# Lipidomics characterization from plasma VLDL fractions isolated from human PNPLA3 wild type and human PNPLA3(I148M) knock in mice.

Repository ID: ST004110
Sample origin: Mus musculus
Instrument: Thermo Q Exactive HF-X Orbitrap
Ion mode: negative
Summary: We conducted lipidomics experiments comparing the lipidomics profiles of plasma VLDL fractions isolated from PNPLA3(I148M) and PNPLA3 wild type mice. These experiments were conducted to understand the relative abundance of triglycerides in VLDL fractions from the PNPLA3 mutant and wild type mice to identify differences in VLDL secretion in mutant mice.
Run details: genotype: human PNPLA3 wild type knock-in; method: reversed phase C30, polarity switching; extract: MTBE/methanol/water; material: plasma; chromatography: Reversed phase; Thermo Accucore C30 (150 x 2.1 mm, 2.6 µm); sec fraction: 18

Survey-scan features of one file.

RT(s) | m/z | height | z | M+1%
1273 | 557.9174 | 1.2e5 | - | -
1273 | 490.8588 | 1.2e5 | - | -
1273 | 357.0773 | 1.2e5 | - | -
1273 | 358.0859 | 1.0e5 | - | -
1273 | 486.4233 | 1.0e5 | - | -
1273 | 649.6515 | 9.7e4 | - | -
1273 | 300.9761 | 9.4e4 | - | -
1273 | 400.9097 | 9.3e4 | - | -
1273 | 470.9132 | 9.1e4 | - | -
1273 | 262.9895 | 8.9e4 | - | -
1273 | 227.1149 | 7.3e4 | - | -
1273 | 460.8918 | 7.1e4 | - | -
1274 | 446.9065 | 1.9e5 | - | -
1274 | 362.9414 | 1.6e5 | - | -
1274 | 346.9975 | 1.6e5 | - | -
1274 | 308.9163 | 1.6e5 | - | -
1274 | 401.9260 | 1.6e5 | - | -
1274 | 212.9876 | 1.6e5 | - | -
1274 | 696.6587 | 1.4e5 | - | -
1274 | 236.1055 | 1.4e5 | - | -
1274 | 458.8945 | 1.3e5 | - | -
1274 | 333.9384 | 1.3e5 | - | -
1274 | 264.9344 | 1.3e5 | - | -
1274 | 556.8711 | 1.2e5 | - | -
1274 | 514.8940 | 1.2e5 | - | -
1274 | 279.0097 | 1.2e5 | - | -
1274 | 315.0819 | 1.1e5 | - | -
1274 | 439.8892 | 1.1e5 | - | -
1274 | 241.0947 | 1.1e5 | - | -
1274 | 404.9297 | 1.1e5 | - | -
1274 | 508.8939 | 1.1e5 | - | -
1274 | 538.9602 | 1.0e5 | - | -
1274 | 301.0768 | 9.6e4 | - | -
1274 | 253.0891 | 9.2e4 | - | -
1274 | 240.9288 | 8.3e4 | - | -
1274 | 327.0926 | 8.2e4 | - | -
1274 | 514.4547 | 7.9e4 | - | -
1274 | 375.1524 | 7.6e4 | - | -
1274 | 296.8904 | 7.3e4 | - | -
1274 | 435.8946 | 6.0e4 | - | -
1275 | 470.9392 | 2.2e5 | - | -
1275 | 467.9481 | 2.1e5 | - | -
1275 | 421.9424 | 1.8e5 | - | -
1275 | 484.9550 | 1.6e5 | - | -
1275 | 285.9673 | 1.6e5 | - | -
1275 | 321.9440 | 1.5e5 | - | -
1275 | 586.8380 | 1.3e5 | - | -
1275 | 371.9018 | 1.3e5 | - | -
1275 | 469.9138 | 1.2e5 | - | -
1275 | 486.9519 | 1.1e5 | - | -
1275 | 468.8971 | 1.0e5 | - | -
1275 | 456.9605 | 9.8e4 | - | -
1275 | 332.9224 | 9.3e4 | - | -
1275 | 376.9038 | 8.5e4 | - | -
1275 | 572.8223 | 8.4e4 | - | -
1275 | 715.6136 | 8.2e4 | - | -
1275 | 294.0976 | 8.0e4 | - | -
1275 | 562.9429 | 7.9e4 | - | -
1275 | 557.5029 | 7.8e4 | - | -
1275 | 274.9768 | 7.6e4 | - | -
1275 | 264.0952 | 7.4e4 | - | -
1275 | 208.0493 | 7.3e4 | - | -
1275 | 454.4353 | 7.0e4 | - | -
1276 | 209.1544 | 2.1e5 | - | -
1276 | 204.9701 | 1.9e5 | - | -
1276 | 656.8862 | 1.5e5 | - | -
1276 | 386.1299 | 1.4e5 | - | -
1276 | 402.8852 | 1.3e5 | - | -
1276 | 535.9355 | 1.2e5 | - | -
1276 | 286.0272 | 1.2e5 | - | -
1276 | 588.8355 | 1.2e5 | - | -
1276 | 293.1027 | 1.1e5 | - | -
1276 | 244.1066 | 9.7e4 | - | -
1276 | 472.9133 | 9.4e4 | - | -
1276 | 267.0104 | 8.9e4 | - | -
1276 | 625.9045 | 7.5e4 | - | -
1276 | 474.9078 | 7.4e4 | - | -
1276 | 229.9374 | 6.7e4 | - | -
1276 | 237.0878 | 5.5e4 | - | -
1277 | 550.8801 | 2.2e5 | - | -
1277 | 593.5887 | 1.9e5 | 1 | 37
1277 | 428.1017 | 1.6e5 | - | -
1277 | 542.8554 | 1.0e5 | - | -
1277 | 536.8853 | 9.6e4 | - | -
1277 | 570.5168 | 8.5e4 | - | -
1277 | 457.1672 | 7.0e4 | - | -
1278 | 529.4723 | 1.1e5 | - | -
1278 | 724.6903 | 1.1e5 | - | -
1278 | 542.4862 | 9.7e4 | - | -
1278 | 713.6216 | 9.5e4 | - | -
1278 | 258.1215 | 8.4e4 | - | -
1278 | 345.9827 | 7.4e4 | - | -
1278 | 371.1686 | 7.4e4 | - | -
1278 | 203.0205 | 6.4e4 | - | -
1278 | 250.1600 | 1.1e5 | - | -
1278 | 247.7942 | 9.4e4 | - | -
1279 | 690.9555 | 2.2e5 | - | -
1279 | 511.4740 | 1.1e5 | - | -
1279 | 793.6309 | 9.0e4 | - | -
1279 | 304.1266 | 8.7e4 | - | -
1279 | 807.7808 | 6.8e4 | - | -
1281 | 719.5874 | 8.6e4 | - | -
1282 | 798.6066 | 9.2e4 | - | -
1282 | 524.5131 | 6.5e4 | - | -
1283 | 606.8488 | 8.1e4 | - | -
1283 | 219.0982 | 7.5e4 | - | -
1283 | 485.1625 | 7.5e4 | - | -
1284 | 651.6307 | 1.2e5 | - | -
1284 | 584.9062 | 9.1e4 | - | -
1284 | 567.5367 | 9.1e4 | - | -
1284 | 417.1745 | 7.2e4 | - | -
1285 | 572.8877 | 1.1e5 | - | -
1285 | 574.8847 | 7.4e4 | - | -
1285 | 301.5238 | 5.7e4 | - | -
1286 | 497.4401 | 8.1e4 | - | -
1286 | 620.8645 | 1.0e5 | - | -
1286 | 230.0414 | 9.0e4 | - | -
1286 | 427.1066 | 7.5e4 | - | -
1286 | 494.8528 | 6.9e4 | - | -
1286 | 654.8254 | 5.3e4 | - | -
1287 | 225.8969 | 1.1e5 | - | -
1287 | 375.1638 | 8.7e4 | - | -
1287 | 212.9106 | 7.3e4 | - | -
1288 | 249.1170 | 7.6e4 | - | -
1288 | 229.1085 | 5.7e4 | - | -
1289 | 586.9037 | 9.0e4 | - | -
1289 | 372.1266 | 7.4e4 | - | -
1289 | 385.1347 | 7.1e4 | - | -
1289 | 396.8913 | 6.4e4 | - | -
1290 | 243.0603 | 1.3e5 | - | -
1290 | 511.4737 | 9.6e4 | - | -
1290 | 346.9972 | 5.1e4 | - | -
1291 | 262.1237 | 9.0e4 | - | -
1291 | 840.9455 | 8.7e4 | - | -
1291 | 257.9395 | 8.5e4 | - | -
1291 | 838.9483 | 8.0e4 | - | -
1291 | 304.1266 | 6.5e4 | - | -
1292 | 236.9298 | 1.3e5 | - | -
1292 | 570.8898 | 9.8e4 | - | -
1292 | 525.4710 | 8.8e4 | - | -
1292 | 622.8623 | 7.4e4 | - | -
1292 | 482.4660 | 6.6e4 | - | -
1292 | 239.9497 | 5.3e4 | - | -
1293 | 793.6294 | 1.0e5 | - | -
1293 | 536.9289 | 7.8e4 | - | -
1293 | 608.8461 | 7.6e4 | - | -
1293 | 457.1671 | 7.4e4 | - | -
1293 | 394.9762 | 6.0e4 | - | -
1294 | 426.9852 | 9.5e4 | - | -
1294 | 606.8486 | 8.9e4 | - | -
1294 | 568.8917 | 8.6e4 | - | -
1294 | 402.9850 | 8.5e4 | - | -
1294 | 247.0939 | 9.5e4 | - | -
1295 | 522.9115 | 1.3e5 | - | -
1295 | 544.9670 | 1.1e5 | - | -
1295 | 286.1161 | 8.6e4 | - | -
1296 | 294.1794 | 1.3e5 | - | -
1296 | 456.8982 | 1.2e5 | - | -
1296 | 239.1294 | 1.1e5 | - | -
1296 | 854.9614 | 9.8e4 | - | -
1296 | 365.1349 | 6.2e4 | - | -
1297 | 236.1056 | 1.5e5 | - | -
1297 | 247.7939 | 9.9e4 | - | -
1297 | 346.9977 | 9.3e4 | - | -
1297 | 771.9645 | 8.1e4 | - | -
1297 | 677.6825 | 7.7e4 | - | -
1297 | 514.8944 | 7.6e4 | - | -
1297 | 504.8770 | 6.9e4 | - | -
1297 | 238.0079 | 6.3e4 | - | -
1298 | 353.9548 | 2.1e5 | - | -
1298 | 250.9645 | 1.9e5 | - | -
1298 | 510.8822 | 1.3e5 | - | -
1298 | 396.8914 | 1.3e5 | - | -
1298 | 506.8723 | 1.2e5 | - | -
1298 | 276.1038 | 1.2e5 | - | -
1298 | 308.9164 | 1.1e5 | - | -
1298 | 342.0534 | 9.3e4 | - | -
1298 | 285.9674 | 9.2e4 | - | -
1298 | 578.8697 | 9.1e4 | - | -
1298 | 469.9133 | 8.6e4 | - | -
1298 | 570.5170 | 8.4e4 | - | -
1298 | 490.8587 | 8.2e4 | - | -
1298 | 246.1211 | 7.7e4 | - | -
1298 | 508.8937 | 7.7e4 | - | -
1299 | 204.9699 | 1.7e5 | - | -
1299 | 227.0282 | 1.4e5 | - | -
1299 | 548.8829 | 1.1e5 | - | -
1299 | 341.1082 | 1.0e5 | - | -
1299 | 315.1034 | 9.4e4 | - | -
1299 | 244.1067 | 8.7e4 | - | -
1299 | 539.5050 | 8.6e4 | - | -
1299 | 567.5370 | 8.3e4 | - | -
1299 | 496.4827 | 7.6e4 | - | -
1299 | 385.1346 | 7.4e4 | - | -
1299 | 227.1150 | 7.1e4 | - | -
1299 | 429.3567 | 6.6e4 | - | -
1299 | 243.1026 | 6.5e4 | - | -
1300 | 536.8638 | 1.5e5 | - | -
1300 | 467.9483 | 1.4e5 | - | -
1300 | 333.9384 | 1.2e5 | - | -
